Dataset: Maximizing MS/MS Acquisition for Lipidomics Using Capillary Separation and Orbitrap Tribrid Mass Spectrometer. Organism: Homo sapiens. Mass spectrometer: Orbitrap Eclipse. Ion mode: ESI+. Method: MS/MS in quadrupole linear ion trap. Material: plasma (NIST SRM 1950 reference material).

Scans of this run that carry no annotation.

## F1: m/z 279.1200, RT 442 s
Dominant: 80.9631,149.0170
Intermediate: 56.9341,58.9140,82.9000,87.0050,90.9390,142.9391,220.9541
Minor: 104.9791,219.0600

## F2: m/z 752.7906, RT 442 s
Dominant: 216.9680,218.8520,226.9200,344.7111,352.8850,412.6931,422.8321
Intermediate: 80.9070,82.9041,90.8730,135.0150,158.9661,276.8911,287.0891,294.9101,314.9581,324.8881,345.0590,368.7780,375.0870,384.8210,410.8970,413.0080,420.9171,432.7860,434.8021,443.1970,451.2001,463.0280,480.9320,519.0010,548.7241,549.0920,556.7950,570.8921,617.0010

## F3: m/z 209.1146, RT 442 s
Dominant: 56.9870,80.9710,82.9051,149.0290,151.1200,153.0251,193.0970
Intermediate: 54.9470,58.9240,66.9850,69.0490,89.0750,90.9560,93.1120,95.0760,96.9940,109.0780,111.0181,121.0260,123.1020,125.0151,135.0271,136.9381,140.9771,163.0121,165.0880,166.0461,167.0540,181.0580,191.0630,194.1070
Minor: 70.9830,84.9330,103.0230,104.9830,139.1060

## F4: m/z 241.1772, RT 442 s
Dominant: 104.9840
Intermediate: 54.9240,56.9940,68.9900,83.0691,88.0120,90.9810,100.0140,123.1320,141.9980,222.9870
Minor: 71.0321,81.0120,94.9720,96.9970,99.0481,109.0090,110.9611,121.0190,172.9730,183.1830,196.8290,213.0070

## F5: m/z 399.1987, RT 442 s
Dominant: 54.9651,56.9940,80.9140,82.9690,101.0410,123.0360,134.9200,192.9931,199.0280,203.0150,262.9441,331.0181
Intermediate: 71.0940,85.1130,102.0320,111.0030,129.0570,143.0070,160.9630,195.1000,202.0470,204.9580,207.1870,213.0911,218.9990,251.0880,257.9720,267.0810,272.8351,278.9290,280.9510,285.1760,299.2100,311.1031,339.0800,340.9640

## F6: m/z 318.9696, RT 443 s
Dominant: 80.8931,135.0090,203.1100
Intermediate: 64.9641,82.9771,91.0160,98.9561,138.8640,142.9710,145.0060,182.9330,191.0540,250.9790,258.9691,261.1490,301.1260
Minor: 56.9701,88.1170,121.0001,133.0710,148.9680,161.0960,162.8760,192.9620,201.0411

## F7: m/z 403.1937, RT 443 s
Dominant: 80.9631,99.0620,197.1130,224.9370,226.0491,240.0520,296.0810,403.1980
Intermediate: 82.9080,90.9780,99.9590,123.0550,134.9590,136.9890,140.8550,149.0270,171.1150,183.0380,185.0700,198.9010,202.9061,208.9610,211.0670,216.7770,220.9440,222.0591,239.1111,255.0470,266.9070,287.0340,295.1011,300.0001,314.0780,329.2520,335.1971,342.9260

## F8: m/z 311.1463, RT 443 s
Dominant: 134.9720,174.9671,221.0650,224.9841,239.0621
Intermediate: 56.9931,64.9540,73.0340,80.9370,83.1090,91.0510,107.0800,123.0360,190.9781,227.1061,230.9040,237.0190,242.9890,251.0600,253.0641
Minor: 85.0190,97.0981,109.0820,111.0411,121.1420,140.9240,165.0520,185.0570,222.9661,238.2690,265.1281,282.8840,292.9280,293.3020

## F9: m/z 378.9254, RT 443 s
Dominant: 80.9550,82.9370,107.0270,123.0571,135.0060,143.0450,174.9890,216.1040,242.9680,250.0641,310.9221
Intermediate: 84.0420,90.9150,102.0490,144.9980,158.9980,184.0990,184.8770,190.9460,202.0880,203.0020,204.9800,222.8110,230.7770,231.0900,253.0390,260.2000,260.8980,262.7380,272.0790,293.0110,298.2300,299.0640,300.9870,320.9630,324.1691

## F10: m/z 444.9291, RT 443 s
Dominant: 91.0400,135.0831,240.9270,308.8710,358.9250
Intermediate: 72.9771,80.9280,82.9671,105.0270,148.9960,158.9740,167.0530,172.9081,182.9400,191.0350,203.1030,206.7930,223.0410,225.0590,226.9180,248.9610,250.9800,256.8750,258.9071,260.9110,270.8470,280.9880,319.1290,324.9861,328.9481,330.7750,341.1370,342.9760,348.7361,385.1880,387.0041

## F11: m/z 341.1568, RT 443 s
Dominant: 73.0130,80.9440,90.9830,98.9901,205.0190
Intermediate: 54.9390,83.0421,104.9650,123.0900,135.0300,140.1401,144.9760,146.9530,160.9800,164.9500,181.1680,182.9040,190.9051,193.0761,197.1100,209.0470,210.9041,215.0530,220.9910,222.9070,224.9380,242.9850,244.8110,250.9751,253.0460,272.7970,273.2161,282.8040,323.0880,324.8210,325.1790

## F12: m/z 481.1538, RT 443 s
Dominant: 80.9430,82.8970,91.0370,158.8051,208.9300,216.9800,218.8820,226.9020,276.9550,286.8870,344.9660
Intermediate: 105.0240,123.0700,134.9830,140.8831,149.0311,150.9371,161.0480,164.9461,191.0300,231.0020,240.8571,249.0080,284.9870,298.7950,301.0800,314.7820,315.0861,328.9271,362.9490,365.1020,366.9171,412.7030,413.1840,421.1550,423.2541

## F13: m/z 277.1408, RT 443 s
Dominant: 80.8841,82.9201,140.9131,234.9401,235.2560
Intermediate: 56.9210,90.9911,132.9300,147.0670,149.0450,157.0251,159.0531,161.0331,162.9680,183.1891,208.9790,217.0981,218.9771,221.1670,259.0420
Minor: 55.0120,109.1021,123.0780,129.0940,134.9730,137.0741,164.8830,171.0130,177.1051,178.9920,200.9160,226.8590

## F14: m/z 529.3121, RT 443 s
Dominant: 102.0850,529.3130
Intermediate: 123.0200,184.2210,429.2340
Minor: 80.9661,124.1471,128.0050,162.9351,202.1120,210.1781,215.0341,216.0011,220.1001,228.2390,237.0480,246.1911,267.1260,285.2841,325.0461,328.2250,334.8951,341.1770,346.2131,349.1610,357.1620,360.1630,367.0830,385.3210,389.1711,403.1481,458.8961,471.2310,473.1950,482.2310,511.3201

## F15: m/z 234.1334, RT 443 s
Dominant: 81.0080,111.0701,129.0260,136.9620,155.0650,173.0990,175.9921,217.1440
Intermediate: 54.9380,56.9001,71.0800,74.9470,83.0001,84.0540,85.0710,88.9410,91.0060,98.9621,101.0830,105.0571,119.0050,122.0121,123.0780,145.9360,147.1020,149.9701,160.0141,172.1560,173.8450,186.0331,188.1460,190.1711,192.1111,199.0650,202.1471,215.9730

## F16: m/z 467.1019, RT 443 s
Dominant: 80.9140,90.9761,135.0320,219.0081,232.9051,262.8750,270.9901,272.8541,330.8921,399.0750
Intermediate: 84.0090,102.0261,123.1371,143.0990,144.9380,166.1390,202.8491,203.1660,204.9951,216.8961,230.9061,241.0181,249.0860,280.9781,282.8190,285.1250,291.0881,292.9720,340.8390,348.9641,350.9470,353.0870,406.9560,407.3730,408.7291,409.1900

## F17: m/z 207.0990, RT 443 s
Dominant: 80.9250,165.9700
Intermediate: 90.9641,147.0350,162.9900,164.0540,164.9840
Minor: 56.9331,89.0141,105.0480,123.1350,133.0770,149.0950,189.1500

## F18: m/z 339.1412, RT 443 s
Dominant: 90.9351,104.9650,134.9921,173.0490,203.0381,270.9420
Intermediate: 80.9690,82.9810,142.9940,145.0321,158.9140,185.1090,208.9840,221.0170,223.0050,242.8670,250.9620,279.0150,293.0590
Minor: 56.9390,62.9530,123.0241,184.2070,218.9740,224.8510,234.9850,244.9970,281.0970,321.1360

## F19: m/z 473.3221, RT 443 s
Dominant: 101.9871
Intermediate: 80.9750,84.0590,135.0410,172.9481,184.2381,193.0151,216.0981,217.1530,237.0580,255.0650,258.0991,259.1130,267.0581,302.3421,337.0720,352.7940,353.1510,373.1260,405.0310,413.0950,415.1170,426.2331,455.2141
Minor: 123.9810,140.1111,196.8980,200.9920,202.0730,219.1001,250.9230,268.7110,281.0130,329.2040,341.2310,357.0600

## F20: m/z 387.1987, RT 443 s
Dominant: 80.9640,123.0411,135.0650,142.9801,191.0400,227.0050,250.9191,255.0310
Intermediate: 90.9680,149.0210,176.9700,181.0770,182.8471,183.1610,189.0271,193.1120,195.0350,202.1060,203.1240,209.0781,220.9491,223.0450,225.0231,225.9081,230.8860,239.0060,241.0360,246.2050,265.1640,266.9571,270.7870,271.2090,307.0870,318.9160,329.1911,369.1340

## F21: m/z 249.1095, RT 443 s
Dominant: 56.9600,118.0160,161.0240,191.0560,193.1700,203.0431
Intermediate: 64.9680,80.8760,85.9230,91.0711,93.0650,94.8690,99.0041,104.9851,107.1110,109.0630,111.1400,114.9990,118.8991,120.9430,122.9570,133.0930,137.0650,140.9570,147.0151,149.1671,153.0041,164.9861,172.9090,174.9801,189.0011,205.0571,206.0090,207.1340,220.9771,231.1051

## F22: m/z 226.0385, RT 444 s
Dominant: 54.9610,104.9660
Intermediate: 81.0340,117.0480
Minor: 57.0520,62.9781,78.9911,95.0731,99.0291,146.9990

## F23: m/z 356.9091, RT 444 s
Dominant: 80.9721,90.9980,104.9270,123.0841,143.0351,159.0100,202.0790,216.0630,220.9480,240.9770,250.1670,289.0700
Intermediate: 73.0210,82.9900,84.0670,99.0171,102.1030,115.0680,144.9570,156.0450,163.0350,176.0010,176.9840,184.1970,209.1020,222.8700,231.0811,242.7790,271.0140,284.8410,286.8791,296.9720,298.8661,302.9960,324.2770,339.0790

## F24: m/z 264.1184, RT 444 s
Dominant: 204.0721,222.1140,264.1200
Intermediate: 57.9910,80.9630,102.1120,144.0910,202.0410,246.0860
Minor: 101.0700,195.9780,206.1940,219.9130

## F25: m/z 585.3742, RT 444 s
Dominant: 122.9810,202.0461,371.1450
Intermediate: 102.0730,184.0901,216.1050,284.1650,324.2570,331.1030,385.2780,485.3630
Minor: 81.0371,83.9970,255.1331,397.2590,402.2180,467.2291

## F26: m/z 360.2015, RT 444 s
Dominant: 102.1151,159.0710,216.1420,260.0600
Intermediate: 62.0821,73.0080,81.0930,84.0140,98.9891,123.0331,128.1300,141.9960,162.0260,163.0790,176.0550,271.1680
Minor: 85.0820,88.0330,100.0301,100.9891,105.1160,115.0610,145.9711,184.1620,220.1521,223.9160,300.1680

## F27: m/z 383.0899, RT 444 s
Dominant: 203.0200
Intermediate: 80.9490,134.9550,188.9400,241.8370,242.1970,247.0190
Minor: 82.9470,126.0990,196.9200,208.9920,215.9491,259.9880,265.0890,314.9730,323.1260,324.8511,342.6600

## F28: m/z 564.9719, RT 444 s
Dominant: 226.9890,240.9890,302.9160,313.0050,360.7300
Intermediate: 80.9491,82.8820,90.9540,104.9950,135.0130,158.9160,174.9610,176.8990,191.1310,196.8931,216.9590,234.8780,249.0141,252.8611,254.9420,292.7790,293.1210,300.8400,308.8380,321.0040,330.9950,361.1591,369.0020,370.8170,376.7810,377.1200,383.0500,428.9830,446.8141,485.3491,507.2360

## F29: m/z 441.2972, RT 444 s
Dominant: 441.2961
Intermediate: 80.8980,99.0831,102.1301,119.1150,123.0860,140.1450,184.1751,234.1130,341.2551,352.0820,373.0391
Minor: 58.0440,133.1290,134.9150,158.8690,181.0060,202.1121,228.2310,251.1770,261.1200,268.9680,283.0941,284.2150,300.0840,302.2971,305.2000,311.0780,315.0001,315.3120,334.8980,367.2230,381.3380,383.0180,413.3060,423.2750

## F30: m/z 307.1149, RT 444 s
Dominant: 90.9850,120.9871,170.8801,191.0050,248.9771
Intermediate: 58.9210,80.9570,82.9910,99.0861,109.1061,119.1260,120.0821,123.1020,132.9000,134.9810,141.0670,144.9671,148.9530,158.9360,163.0710,163.9980,164.9900,165.9230,168.8940,180.9931,209.0840,213.0430,219.2310,238.7670,245.1001,247.0851,264.9580,271.0981,289.0630
Minor: 94.9690,189.1791

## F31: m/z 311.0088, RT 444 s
Dominant: 91.0041,134.9881,175.0251,221.1040,224.9920,239.0251
Intermediate: 56.9540,64.9350,73.0191,81.0291,84.9580,106.9530,121.1041,122.9860,165.1121,181.0450,184.8850,227.0520,230.9730,237.0081,243.0160,251.0831,253.0410
Minor: 62.9300,83.0021,95.0151,101.1190,140.8691,158.9120,163.0160,222.9640,229.1230,270.7680,271.1571,283.1070,293.1030

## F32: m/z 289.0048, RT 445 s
Dominant: 90.9270,148.0000
Intermediate: 80.8880,87.9871,105.0201,162.8910,166.0320,168.9240,220.9810,271.0550
Minor: 64.9790,82.8920,98.9661,158.9471,188.9880,229.0660,230.9510

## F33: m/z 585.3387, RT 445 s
Dominant: 216.1020,371.2071,585.3441
Intermediate: 102.1161,184.1360,202.0990,284.2300,324.2690,331.0951,385.1860,485.2191
Minor: 81.0531,84.0530,115.0590,166.1140,298.2900,302.1310,370.7350,397.1591,449.3510,467.4480

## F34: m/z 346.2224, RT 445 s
Dominant: 80.9370,90.9000,102.1401,103.1421,123.0601,142.9390,224.0080,246.0680,247.0820
Intermediate: 61.9771,82.9680,104.9250,108.0300,124.1490,134.9540,145.0760,146.0541,148.9980,158.9571,160.9580,184.0760,190.1540,202.1360,203.1670,206.0080,207.1250,210.7990,218.9991,220.8550,230.9220,278.9130,287.0650,288.8101,289.1630,291.2200,329.1080

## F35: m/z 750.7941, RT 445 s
Dominant: 216.8970,226.9580,352.8120
Intermediate: 80.8830,91.0171,135.0361,158.9330,206.7870,218.9090,249.1161,284.8550,342.6580,362.9230,370.8700,380.8980,410.8391,420.9311,428.9280,448.8600,546.8441,596.9050
Minor: 220.9830,300.9440,312.9980,343.1950,368.7941,420.4920,426.9641,430.9921,442.9301,452.9361,479.0340,488.9300,506.9491,510.8831,514.6561

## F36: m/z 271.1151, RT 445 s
Dominant: 105.0090,134.9680
Intermediate: 80.9570,82.9920,91.0330,116.9491,123.0350,145.0050,203.0370,220.9440
Minor: 57.0171,102.0730,158.0600,202.0461,212.9810,243.0040,253.0740

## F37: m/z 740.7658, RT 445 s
Dominant: 216.8460,226.9230,410.8151
Intermediate: 80.9440,91.0460,134.9270,158.8250,202.9871,206.9331,254.9020,265.0001,274.9970,288.9890,314.8340,332.8950,342.8480,343.1930,350.7170,352.8220,363.0960,400.8830,408.6841,418.7090,420.8541,422.9821,428.9861,468.8250,477.0300,478.8390,486.9150,488.8641,496.9220,546.7020,559.0760,584.6161,598.6180

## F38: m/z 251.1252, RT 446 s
Dominant: 58.9540,135.0941,148.8761
Intermediate: 56.9260,80.9930,89.0020,95.0640,99.0150,102.1060,105.0360,111.1051,120.0750,153.0390,190.9730,205.0580,209.0270,233.0630
Minor: 64.9140,82.9860,90.9500,93.0900,107.1470,117.0640,121.0900,145.0671,146.9680,152.0761,162.9530,164.9700,173.0210,176.9650,182.9101,193.0591,223.0940

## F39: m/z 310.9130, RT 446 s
Dominant: 91.0520,134.9140,174.9641,221.1550,225.0251,238.9521
Intermediate: 64.9380,73.0840,80.9820,82.9260,107.0070,123.0840,163.0180,164.9850,184.9700,223.0880,227.0950,230.9550,242.7220,243.0741,250.9520,253.0550,293.0630
Minor: 101.0151,141.0100,190.9960,232.8981,236.9760

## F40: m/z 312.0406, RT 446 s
Dominant: 176.0510,222.0950,240.0670,264.2080
Intermediate: 72.9540,85.0120,86.0500,90.9390,107.9550,123.0830,124.0041,158.8850,190.0610,221.1250,225.0590,226.0310,239.1051
Minor: 56.9751,80.9760,92.0311,134.0610,164.1321,168.0020,216.0250,254.1351,255.9450,284.0450
